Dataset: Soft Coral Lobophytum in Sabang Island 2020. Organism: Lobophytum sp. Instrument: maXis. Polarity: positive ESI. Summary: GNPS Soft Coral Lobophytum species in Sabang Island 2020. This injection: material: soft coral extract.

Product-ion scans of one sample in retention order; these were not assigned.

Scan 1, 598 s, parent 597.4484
peak 121.077 1
peak 125.072 1
peak 133.080 1
peak 149.074 1
peak 321.175 1
peak 323.190 1
peak 324.189 1
peak 325.208 1
peak 339.185 10
peak 340.188 3
peak 341.201 9
peak 342.205 2
peak 343.216 25
peak 344.220 5
peak 475.370 3
peak 594.440 2
peak 595.433 39
peak 597.449 100

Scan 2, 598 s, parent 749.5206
peak 184.057 3
peak 383.362 2
peak 469.311 2
peak 493.277 6
peak 494.273 2
peak 497.307 17
peak 498.308 5
peak 579.438 12
peak 580.439 4
peak 581.451 3
peak 582.447 2
peak 609.427 3
peak 689.498 3
peak 690.505 2
peak 746.557 3
peak 747.495 4
peak 747.531 5
peak 749.520 100

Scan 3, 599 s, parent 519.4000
peak 121.075 3
peak 135.093 3
peak 149.114 2
peak 175.131 3
peak 237.131 13
peak 264.255 2
peak 277.129 2
peak 280.252 3
peak 299.044 2
peak 361.331 2
peak 363.180 2
peak 477.355 2
peak 502.499 3
peak 516.410 5
peak 517.255 10
peak 517.343 6
peak 517.375 7
peak 519.402 100

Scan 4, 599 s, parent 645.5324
peak 262.241 34
peak 264.256 75
peak 265.259 14
peak 280.252 37
peak 352.314 26
peak 416.311 10
peak 500.478 45
peak 501.484 17
peak 502.494 87
peak 503.500 30
peak 518.490 39
peak 519.495 18
peak 520.506 100
peak 521.510 37
peak 535.319 12
peak 583.465 10
peak 642.478 41
peak 643.486 34

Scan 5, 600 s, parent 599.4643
peak 131.062 1
peak 325.206 1
peak 339.183 2
peak 340.191 1
peak 341.200 7
peak 342.197 2
peak 343.216 28
peak 344.219 7
peak 345.227 2
peak 473.355 1
peak 475.377 2
peak 541.422 1
peak 582.485 1
peak 583.472 1
peak 595.429 1
peak 596.436 18
peak 597.447 33
peak 599.464 100

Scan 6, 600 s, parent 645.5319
peak 262.241 34
peak 264.256 84
peak 265.258 14
peak 280.253 33
peak 352.314 49
peak 416.316 15
peak 500.480 37
peak 501.484 15
peak 502.495 98
peak 503.500 35
peak 518.490 43
peak 519.496 16
peak 520.508 100
peak 521.512 38
peak 535.323 43
peak 582.456 16
peak 642.478 66
peak 643.488 55

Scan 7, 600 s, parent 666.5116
peak 129.981 4
peak 147.992 20
peak 355.216 35
peak 374.297 16
peak 375.298 4
peak 411.279 4
peak 438.296 27
peak 439.300 7
peak 540.476 4
peak 542.489 10
peak 560.502 10
peak 595.437 4
peak 602.512 29
peak 603.515 9
peak 611.463 43
peak 612.496 9
peak 663.503 5
peak 666.511 100

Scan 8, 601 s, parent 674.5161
peak 315.224 3
peak 355.216 46
peak 356.219 10
peak 357.225 2
peak 358.302 15
peak 359.304 5
peak 360.312 2
peak 422.302 35
peak 423.305 11
peak 424.302 2
peak 610.517 33
peak 611.464 47
peak 611.517 12
peak 612.470 19
peak 613.483 7
peak 671.486 18
peak 672.490 9
peak 674.516 100

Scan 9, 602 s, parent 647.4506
peak 264.256 16
peak 265.257 4
peak 280.250 5
peak 336.319 6
peak 341.198 4
peak 423.193 3
peak 502.497 24
peak 503.496 8
peak 519.497 4
peak 520.506 22
peak 521.509 7
peak 535.321 14
peak 536.323 6
peak 537.337 3
peak 579.438 4
peak 644.492 6
peak 645.502 13
peak 647.451 100

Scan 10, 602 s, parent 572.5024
peak 81.041 6
peak 95.059 9
peak 131.063 6
peak 133.078 7
peak 145.079 5
peak 159.096 10
peak 231.197 5
peak 257.214 12
peak 258.218 6
peak 274.242 15
peak 275.226 5
peak 280.252 29
peak 281.257 7
peak 313.205 14
peak 314.208 5
peak 554.488 13
peak 569.452 100
peak 570.457 64

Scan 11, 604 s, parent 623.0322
peak 262.241 6
peak 289.932 7
peak 291.929 4
peak 331.946 9
peak 351.952 5
peak 393.966 18
peak 413.971 10
peak 415.966 11
peak 455.983 15
peak 457.982 4
peak 475.990 18
peak 476.991 4
peak 477.985 28
peak 540.004 85
peak 541.008 10
peak 558.013 28
peak 621.451 6
peak 623.032 100

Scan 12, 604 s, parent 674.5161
peak 352.308 7
peak 355.217 23
peak 356.218 6
peak 357.233 65
peak 358.235 13
peak 358.301 11
peak 417.318 6
peak 422.301 33
peak 423.298 8
peak 610.519 28
peak 611.466 26
peak 612.493 17
peak 613.484 74
peak 614.492 29
peak 615.488 10
peak 671.480 28
peak 672.488 15
peak 674.513 100

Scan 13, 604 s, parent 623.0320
peak 262.240 7
peak 269.925 5
peak 289.932 5
peak 331.945 11
peak 333.942 5
peak 351.952 6
peak 393.964 20
peak 413.972 14
peak 415.967 11
peak 455.982 16
peak 457.980 6
peak 475.993 17
peak 477.986 37
peak 540.004 89
peak 541.008 10
peak 558.015 30
peak 621.449 6
peak 623.032 100

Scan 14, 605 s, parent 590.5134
peak 95.059 32
peak 109.077 17
peak 131.062 20
peak 133.079 19
peak 145.080 28
peak 147.096 19
peak 159.097 21
peak 187.131 19
peak 257.212 42
peak 274.241 37
peak 280.251 82
peak 337.168 100
peak 339.188 42
peak 554.494 26
peak 587.462 71
peak 587.546 48
peak 588.459 37
peak 588.543 23

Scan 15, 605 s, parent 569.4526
peak 95.058 1
peak 105.043 1
peak 107.059 1
peak 121.077 1
peak 149.074 1
peak 173.113 1
peak 282.272 1
peak 311.191 2
peak 312.196 1
peak 313.203 9
peak 314.205 3
peak 315.189 1
peak 315.219 1
peak 333.194 1
peak 566.423 1
peak 566.610 1
peak 567.437 8
peak 569.452 100

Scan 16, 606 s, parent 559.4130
peak 119.061 13
peak 131.062 7
peak 133.079 14
peak 135.096 10
peak 137.070 7
peak 145.079 14
peak 147.097 13
peak 157.082 9
peak 159.096 15
peak 173.114 9
peak 199.129 7
peak 283.193 10
peak 301.170 18
peak 301.202 21
peak 307.193 14
peak 556.469 8
peak 557.451 100
peak 559.412 96

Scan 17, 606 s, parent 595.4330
peak 337.170 4
peak 339.185 5
peak 340.188 1
peak 341.199 2
peak 342.204 1
peak 343.213 1
peak 593.450 2
peak 595.433 100

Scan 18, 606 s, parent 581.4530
peak 107.060 5
peak 147.097 2
peak 159.097 4
peak 173.114 3
peak 267.198 2
peak 295.177 3
peak 323.189 17
peak 324.190 3
peak 325.204 52
peak 326.208 10
peak 327.218 5
peak 578.445 44
peak 579.439 100
peak 581.452 84

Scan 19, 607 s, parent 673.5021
peak 303.221 3
peak 317.237 8
peak 352.316 6
peak 355.218 4
peak 357.233 86
peak 358.237 23
peak 359.240 3
peak 390.198 2
peak 415.240 3
peak 422.300 3
peak 610.522 3
peak 611.464 28
peak 612.471 9
peak 613.481 100
peak 614.484 37
peak 615.486 10
peak 671.485 26
peak 673.502 47

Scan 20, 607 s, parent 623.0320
peak 289.934 4
peak 331.946 8
peak 333.944 4
peak 337.166 4
peak 351.952 6
peak 373.958 5
peak 393.963 14
peak 413.971 9
peak 415.967 9
peak 455.985 12
peak 457.981 4
peak 475.992 13
peak 477.985 30
peak 540.004 79
peak 541.008 9
peak 558.015 25
peak 621.445 10
peak 623.032 100

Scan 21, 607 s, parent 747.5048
peak 187.058 3
peak 205.070 4
peak 233.067 9
peak 251.078 22
peak 252.082 3
peak 269.090 28
peak 270.094 4
peak 308.141 4
peak 575.355 5
peak 581.453 3
peak 635.379 4
peak 684.516 5
peak 685.521 3
peak 687.484 17
peak 688.486 8
peak 744.541 43
peak 745.544 23
peak 747.505 100

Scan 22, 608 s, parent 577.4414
peak 121.077 1
peak 133.077 1
peak 159.097 1
peak 173.115 1
peak 237.133 2
peak 253.129 1
peak 295.178 10
peak 296.183 2
peak 321.174 3
peak 322.173 1
peak 323.189 9
peak 324.194 1
peak 325.204 4
peak 535.395 2
peak 536.400 1
peak 575.424 1
peak 577.442 100

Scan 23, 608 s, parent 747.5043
peak 205.069 4
peak 233.065 5
peak 251.078 40
peak 252.082 6
peak 269.090 27
peak 308.140 10
peak 323.188 4
peak 572.394 4
peak 575.354 6
peak 581.452 3
peak 635.376 5
peak 684.520 9
peak 685.521 5
peak 687.482 19
peak 688.489 7
peak 744.541 71
peak 745.545 43
peak 747.503 100

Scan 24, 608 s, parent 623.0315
peak 289.933 4
peak 331.946 8
peak 339.186 7
peak 351.952 5
peak 369.196 12
peak 370.264 5
peak 393.963 13
peak 413.972 8
peak 415.966 8
peak 455.983 15
peak 457.977 5
peak 475.990 12
peak 477.985 25
peak 540.004 70
peak 541.007 9
peak 558.015 22
peak 621.446 12
peak 623.032 100

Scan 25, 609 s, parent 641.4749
peak 225.061 17
peak 264.256 14
peak 280.252 9
peak 325.202 17
peak 383.213 22
peak 385.229 16
peak 502.494 16
peak 520.503 15
peak 576.499 21
peak 579.436 11
peak 581.452 63
peak 582.457 21
peak 583.463 14
peak 584.468 8
peak 638.476 14
peak 638.536 21
peak 639.462 54
peak 641.474 100

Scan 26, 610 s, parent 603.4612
peak 105.044 9
peak 107.061 10
peak 119.061 12
peak 145.079 9
peak 147.096 52
peak 148.102 10
peak 153.034 9
peak 161.114 29
peak 169.067 12
peak 221.102 10
peak 255.160 10
peak 315.185 53
peak 316.190 12
peak 347.214 100
peak 348.216 24
peak 600.466 36
peak 601.477 44
peak 603.458 18

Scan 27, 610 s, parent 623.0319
peak 331.944 9
peak 337.169 4
peak 339.185 11
peak 351.952 7
peak 367.180 5
peak 369.196 20
peak 393.966 14
peak 413.971 11
peak 415.968 9
peak 455.983 16
peak 457.980 5
peak 475.991 17
peak 477.986 29
peak 540.004 87
peak 541.006 9
peak 558.015 25
peak 621.441 11
peak 623.032 100

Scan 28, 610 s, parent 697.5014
peak 225.061 29
peak 358.300 28
peak 374.297 14
peak 381.235 98
peak 382.238 30
peak 422.302 64
peak 423.294 8
peak 438.298 20
peak 439.299 14
peak 630.544 21
peak 631.537 12
peak 636.534 62
peak 637.480 89
peak 638.483 42
peak 639.489 14
peak 694.534 100
peak 695.542 50
peak 697.495 86

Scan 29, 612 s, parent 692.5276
peak 107.060 3
peak 121.077 3
peak 161.114 3
peak 352.319 4
peak 374.294 15
peak 383.324 3
peak 433.254 3
peak 434.266 3
peak 438.295 34
peak 439.294 8
peak 558.483 7
peak 628.529 27
peak 629.536 15
peak 630.535 8
peak 631.551 3
peak 689.534 89
peak 690.536 51
peak 692.529 100

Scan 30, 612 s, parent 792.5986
peak 147.095 3
peak 149.117 2
peak 320.141 2
peak 367.217 3
peak 368.224 3
peak 478.300 2
peak 558.486 6
peak 670.554 2
peak 730.564 5
peak 731.561 3
peak 732.571 2
peak 734.538 3
peak 789.495 3
peak 789.543 5
peak 789.590 5
peak 790.553 2
peak 790.612 3
peak 792.599 100

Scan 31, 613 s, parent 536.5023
peak 94.038 3
peak 250.240 8
peak 256.251 4
peak 262.240 100
peak 263.244 21
peak 280.252 19
peak 281.255 3
peak 518.491 3

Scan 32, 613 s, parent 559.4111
peak 119.061 1
peak 121.076 1
peak 173.112 1
peak 276.217 1
peak 307.194 1
peak 556.446 1
peak 557.450 3
peak 559.411 100

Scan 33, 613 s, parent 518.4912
peak 94.038 3
peak 250.240 10
peak 256.251 3
peak 262.240 100
peak 263.244 21
peak 280.252 20
peak 281.256 4
peak 500.482 2

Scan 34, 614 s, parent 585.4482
peak 147.096 1
peak 159.095 1
peak 161.113 1
peak 263.246 1
peak 267.198 2
peak 325.207 1
peak 326.210 1
peak 327.220 4
peak 328.222 1
peak 329.200 3
peak 329.233 2
peak 445.357 1
peak 515.404 6
peak 516.412 3
peak 558.021 1
peak 582.458 9
peak 583.467 54
peak 585.448 100

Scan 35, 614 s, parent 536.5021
peak 94.038 4
peak 250.240 9
peak 256.250 4
peak 262.240 100
peak 263.244 20
peak 280.253 19
peak 281.255 4
peak 518.491 3

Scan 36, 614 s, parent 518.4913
peak 94.038 5
peak 121.075 3
peak 250.240 8
peak 251.243 2
peak 256.248 3
peak 262.241 100
peak 263.245 21
peak 280.252 23
peak 281.256 4

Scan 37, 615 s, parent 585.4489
peak 327.221 6
peak 582.456 4
peak 583.469 100
peak 585.451 35

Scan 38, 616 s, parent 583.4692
peak 121.077 1
peak 151.092 1
peak 323.189 2
peak 324.193 2
peak 325.204 12
peak 326.210 3
peak 327.179 1
peak 327.221 7
peak 328.224 1
peak 329.199 1
peak 329.233 1
peak 580.445 7
peak 581.453 18
peak 583.469 100

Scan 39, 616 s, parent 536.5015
peak 94.039 3
peak 95.057 3
peak 107.060 2
peak 133.078 2
peak 135.093 2
peak 245.208 2
peak 250.240 8
peak 256.251 3
peak 262.240 100
peak 263.244 25
peak 280.252 15
peak 281.255 3
peak 282.267 6
peak 518.487 4
peak 533.496 3

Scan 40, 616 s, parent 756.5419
peak 256.121 1
peak 274.133 3
peak 292.150 1
peak 302.128 2
peak 320.140 9
peak 321.145 4
peak 322.149 1
peak 338.153 1
peak 472.269 1
peak 584.391 4
peak 585.400 2
peak 644.417 5
peak 696.518 10
peak 697.523 4
peak 698.521 1
peak 753.552 6
peak 754.560 6
peak 756.541 100

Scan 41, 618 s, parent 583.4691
peak 107.058 1
peak 133.078 1
peak 159.097 1
peak 323.190 4
peak 324.191 5
peak 325.204 32
peak 326.210 6
peak 327.180 1
peak 327.219 10
peak 328.220 2
peak 329.199 2
peak 329.234 3
peak 558.012 1
peak 580.444 14
peak 580.637 2
peak 581.275 2
peak 581.453 43
peak 583.469 100

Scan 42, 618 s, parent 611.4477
peak 119.062 4
peak 121.077 3
peak 133.078 4
peak 161.113 16
peak 267.199 3
peak 307.193 38
peak 308.196 6
peak 327.221 11
peak 353.200 10
peak 355.217 36
peak 356.217 8
peak 357.230 3
peak 551.443 10
peak 552.448 3
peak 608.435 7
peak 608.671 5
peak 609.449 23
peak 611.448 100

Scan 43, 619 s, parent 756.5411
peak 274.137 3
peak 302.130 3
peak 320.139 7
peak 497.311 3
peak 498.318 2
peak 511.325 2
peak 584.394 3
peak 585.395 2
peak 611.448 3
peak 644.416 7
peak 645.415 2
peak 696.517 7
peak 697.514 3
peak 698.531 2
peak 752.540 3
peak 753.546 18
peak 754.557 11
peak 756.539 100

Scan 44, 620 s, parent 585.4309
peak 105.045 4
peak 107.061 4
peak 119.062 4
peak 121.077 6
peak 133.079 7
peak 147.096 4
peak 149.075 5
peak 161.115 5
peak 267.198 4
peak 301.203 5
peak 307.190 5
peak 327.225 11
peak 328.225 5
peak 329.198 7
peak 329.238 5
peak 582.456 19
peak 583.468 79
peak 585.430 100

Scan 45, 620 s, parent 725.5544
peak 337.261 1
peak 422.294 1
peak 469.310 32
peak 470.316 10
peak 471.319 1
peak 497.341 1
peak 593.509 3
peak 594.519 1
peak 657.506 1
peak 685.447 1
peak 722.573 2
peak 723.524 1
peak 723.577 2
peak 725.556 100

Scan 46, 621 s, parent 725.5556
peak 337.262 3
peak 358.296 1
peak 422.301 3
peak 469.311 38
peak 470.314 12
peak 471.315 2
peak 496.307 1
peak 497.346 1
peak 593.515 3
peak 594.518 1
peak 662.544 2
peak 663.548 1
peak 685.440 1
peak 722.568 1
peak 723.521 1
peak 723.567 2
peak 725.557 100

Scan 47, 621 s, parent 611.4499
peak 121.078 2
peak 161.112 3
peak 175.128 2
peak 307.193 14
peak 308.196 3
peak 323.193 2
peak 327.221 9
peak 328.224 3
peak 352.385 2
peak 353.203 10
peak 355.218 23
peak 356.217 5
peak 357.231 3
peak 608.472 28
peak 608.668 5
peak 609.450 59
peak 609.670 5
peak 611.450 100

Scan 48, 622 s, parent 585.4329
peak 119.062 5
peak 133.077 4
peak 145.080 6
peak 147.095 4
peak 159.097 4
peak 267.198 5
peak 325.202 7
peak 326.210 6
peak 327.222 16
peak 328.224 4
peak 329.200 4
peak 329.235 21
peak 330.238 5
peak 331.215 5
peak 459.378 5
peak 582.457 36
peak 583.467 100
peak 585.440 33

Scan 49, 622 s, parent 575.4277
peak 121.077 1
peak 135.057 1
peak 186.048 1
peak 317.236 1
peak 318.206 1
peak 321.174 5
peak 322.177 1
peak 323.188 26
peak 324.194 1
peak 333.157 1
peak 351.170 4
peak 352.169 1
peak 463.299 26
peak 464.303 8
peak 465.302 1
peak 572.471 1
peak 573.454 5
peak 575.427 100

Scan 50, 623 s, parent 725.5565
peak 337.264 2
peak 338.265 1
peak 358.300 1
peak 359.302 1
peak 422.302 5
peak 423.305 1
peak 469.310 37
peak 470.316 9
peak 471.313 2
peak 593.518 3
peak 594.513 1
peak 662.548 4
peak 663.553 1
peak 685.435 1
peak 722.552 1
peak 723.537 2
peak 725.555 100

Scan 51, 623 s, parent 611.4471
peak 105.044 3
peak 135.095 3
peak 159.094 3
peak 307.193 14
peak 308.200 3
peak 325.203 4
peak 327.219 10
peak 341.203 4
peak 353.203 14
peak 354.204 4
peak 355.217 35
peak 356.218 7
peak 357.229 7
peak 608.467 18
peak 608.666 11
peak 609.450 40
peak 609.674 4
peak 611.455 100

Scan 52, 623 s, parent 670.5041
peak 179.061 4
peak 334.119 2
peak 350.297 2
peak 383.216 2
peak 412.284 2
peak 417.303 63
peak 418.305 14
peak 446.246 5
peak 558.374 20
peak 559.381 10
peak 560.501 3
peak 608.503 2
peak 609.490 2
peak 611.441 4
peak 667.421 2
peak 667.507 12
peak 668.521 10
peak 670.504 100

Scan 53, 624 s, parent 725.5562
peak 337.262 2
peak 358.297 1
peak 361.263 1
peak 422.301 2
peak 469.310 42
peak 470.314 10
peak 471.316 1
peak 497.343 1
peak 593.510 2
peak 594.519 2
peak 662.548 1
peak 685.429 2
peak 722.518 1
peak 723.545 1
peak 725.557 100

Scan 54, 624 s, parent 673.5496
peak 137.045 2
peak 221.068 2
peak 310.263 9
peak 311.271 2
peak 314.240 2
peak 374.263 4
peak 417.303 47
peak 418.307 14
peak 446.247 2
peak 451.230 2
peak 535.419 2
peak 558.381 6
peak 559.381 2
peak 563.352 5
peak 670.506 21
peak 671.387 2
peak 671.506 18
peak 673.548 100

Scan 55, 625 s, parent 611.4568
peak 296.321 2
peak 307.195 4
peak 325.206 3
peak 327.220 5
peak 341.201 3
peak 352.188 3
peak 353.202 11
peak 355.215 21
peak 356.219 4
peak 357.231 9
peak 553.456 3
peak 608.424 23
peak 608.471 18
peak 608.673 8
peak 609.332 3
peak 609.447 37
peak 609.679 2
peak 611.454 100

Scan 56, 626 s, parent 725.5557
peak 337.263 2
peak 469.311 38
peak 470.315 11
peak 471.313 2
peak 497.345 1
peak 593.514 3
peak 594.514 1
peak 685.440 1
peak 722.543 1
peak 723.562 1
peak 725.556 100

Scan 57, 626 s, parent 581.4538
peak 79.026 1
peak 133.079 1
peak 145.081 1
peak 147.095 1
peak 262.241 2
peak 322.176 1
peak 323.189 16
peak 324.192 2
peak 325.206 9
peak 326.208 2
peak 327.221 3
peak 329.236 2
peak 564.534 2
peak 578.429 4
peak 578.498 2
peak 579.349 1
peak 579.439 36
peak 581.453 100

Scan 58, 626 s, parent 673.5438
peak 124.019 2
peak 149.112 1
peak 161.109 1
peak 310.262 1
peak 375.244 2
peak 381.346 1
peak 400.284 1
peak 417.302 6
peak 418.299 2
peak 451.226 1
peak 563.354 4
peak 564.356 1
peak 604.527 1
peak 645.537 1
peak 646.551 1
peak 670.508 4
peak 671.506 5
peak 673.539 100

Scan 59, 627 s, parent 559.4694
peak 95.057 14
peak 107.060 14
peak 109.077 14
peak 119.062 14
peak 123.093 18
peak 133.078 15
peak 147.096 15
peak 161.112 22
peak 163.127 17
peak 266.272 53
peak 284.285 74
peak 285.286 20
peak 303.221 25
peak 307.194 42
peak 538.516 100
peak 539.518 48
peak 557.455 40
peak 559.468 75

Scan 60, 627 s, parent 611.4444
peak 149.075 1
peak 307.191 1
peak 327.221 1
peak 353.200 1
peak 355.215 2
peak 356.223 1
peak 357.234 4
peak 358.236 1
peak 608.425 2
peak 608.469 4
peak 609.456 3
peak 611.443 100
